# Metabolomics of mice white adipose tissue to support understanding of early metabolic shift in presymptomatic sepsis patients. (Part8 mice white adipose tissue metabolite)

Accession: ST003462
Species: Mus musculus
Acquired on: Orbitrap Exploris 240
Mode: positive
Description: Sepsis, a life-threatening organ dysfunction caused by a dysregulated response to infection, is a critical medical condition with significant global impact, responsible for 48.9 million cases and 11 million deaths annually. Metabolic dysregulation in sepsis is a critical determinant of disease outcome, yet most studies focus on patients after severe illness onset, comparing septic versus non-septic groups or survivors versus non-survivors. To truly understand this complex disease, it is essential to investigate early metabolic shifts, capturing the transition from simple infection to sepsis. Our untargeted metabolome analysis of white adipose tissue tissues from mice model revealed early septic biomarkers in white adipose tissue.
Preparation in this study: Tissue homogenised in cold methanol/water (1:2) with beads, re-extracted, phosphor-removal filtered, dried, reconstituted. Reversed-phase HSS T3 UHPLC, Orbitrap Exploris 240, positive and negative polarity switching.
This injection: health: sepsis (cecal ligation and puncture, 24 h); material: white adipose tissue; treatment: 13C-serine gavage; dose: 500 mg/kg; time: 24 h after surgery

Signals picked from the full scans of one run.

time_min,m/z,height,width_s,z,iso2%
5.51,121.954,8.8e4,185,-,-
5.51,406.012,6.8e4,5,-,-
5.52,596.295,6.9e5,2,-,-
5.52,601.273,6.5e5,2,-,-
5.52,558.341,5.2e5,2,-,-
5.52,973.484,4.8e5,2,-,-
5.52,823.343,4.6e5,3,-,-
5.52,628.233,3.1e5,3,-,-
5.52,446.182,2.3e5,3,-,-
5.52,773.395,2.3e5,2,-,-
5.52,113.087,2.1e5,3,-,-
5.52,315.065,2.0e5,3,-,-
5.52,802.361,2.0e5,2,-,-
5.52,423.167,1.8e5,3,-,-
5.52,129.128,1.7e5,3,-,-
5.52,258.089,1.5e5,3,-,-
5.52,794.876,1.4e5,4,-,-
5.52,110.098,1.4e5,3,-,-
5.52,447.189,1.4e5,3,-,-
5.52,130.138,1.2e5,3,-,-
5.52,112.081,1.0e5,3,-,-
5.52,399.189,9.8e4,2,-,-
5.52,218.101,8.3e4,4,-,-
5.52,205.988,8.2e4,9,-,-
5.52,183.058,7.7e4,3,-,-
5.52,272.066,7.4e4,3,-,-
5.52,97.092,6.3e4,3,-,-
5.52,346.222,6.3e4,4,-,-
5.52,868.342,6.0e4,3,-,-
5.53,611.761,5.6e5,3,2,-
5.53,687.334,4.8e5,2,2,-
5.53,175.134,4.7e5,3,-,-
5.53,138.093,4.3e5,3,-,-
5.53,600.770,4.2e5,3,-,-
5.53,109.092,3.4e5,3,-,-
5.53,595.288,3.1e5,3,-,-
5.53,698.324,2.6e5,3,-,-
5.53,195.112,2.2e5,4,-,-
5.53,745.429,2.0e5,3,-,-
5.53,136.081,2.0e5,3,-,-
5.53,400.177,1.8e5,3,-,-
5.53,291.064,1.4e5,4,-,-
5.53,296.043,1.2e5,4,-,-
5.53,273.054,1.2e5,4,-,-
5.53,108.086,1.1e5,3,-,-
5.53,155.097,9.9e4,3,-,-
5.53,212.092,8.3e4,3,-,-
5.53,305.079,7.8e4,3,-,-
5.53,278.057,7.3e4,3,-,-
5.53,273.064,6.9e4,3,-,-
5.53,264.032,6.7e4,4,-,-
5.54,172.124,2.1e5,3,-,-
5.54,567.877,1.5e5,2,-,-
5.54,225.196,1.5e5,2,-,-
5.54,340.221,9.8e4,4,-,-
5.55,265.079,1.8e5,5,-,-
5.57,100.076,2.6e5,23,-,-
5.57,163.096,2.1e5,3,-,-
5.57,231.084,1.7e5,3,-,-
5.57,191.091,1.3e5,3,-,-
5.58,121.084,2.8e5,3,-,-
5.58,208.133,2.7e5,5,1,-
5.58,188.068,2.0e5,3,-,-
5.58,266.011,1.6e5,3,-,-
5.58,149.060,1.4e5,3,-,-
5.58,131.049,8.3e4,4,-,-
5.59,184.170,9.9e4,3,-,-
5.59,247.115,6.7e4,3,-,-
5.60,384.772,5.7e5,3,2,-
5.60,136.112,2.1e5,7,-,-
5.60,256.850,1.1e5,3,-,-
5.61,221.170,4.4e5,3,-,-
5.61,300.217,4.3e5,3,-,-
5.61,264.873,1.7e5,105,-,-
5.61,128.143,6.0e4,7,-,-
5.62,545.305,3.5e5,3,3,-
5.62,359.104,3.1e5,3,-,-
5.62,222.149,2.4e5,4,-,-
5.63,264.159,1.4e5,3,-,-
5.63,467.348,1.1e5,3,-,-
5.63,234.178,6.5e4,3,-,-
5.66,295.129,8.5e4,3,-,-
5.66,131.961,6.4e4,138,-,-
5.67,176.092,1.1e5,3,-,-
5.67,159.065,1.1e5,3,-,-
5.67,180.102,8.6e4,7,-,-
5.67,141.055,6.1e4,3,-,-
5.68,217.105,5.5e5,3,-,-
5.68,177.112,4.7e5,3,-,-
5.68,398.141,3.0e5,3,-,-
5.68,212.149,1.4e5,3,-,-
5.68,127.075,1.4e5,5,-,-
5.68,281.150,1.3e5,3,-,-
5.68,149.961,9.8e4,148,-,-
5.68,282.883,6.8e4,75,-,-
5.69,241.215,4.3e5,3,-,-
5.69,219.134,1.5e5,3,-,-
5.70,137.046,1.7e5,3,-,-
5.70,251.077,1.7e5,3,-,-
5.70,494.261,1.5e5,3,-,-
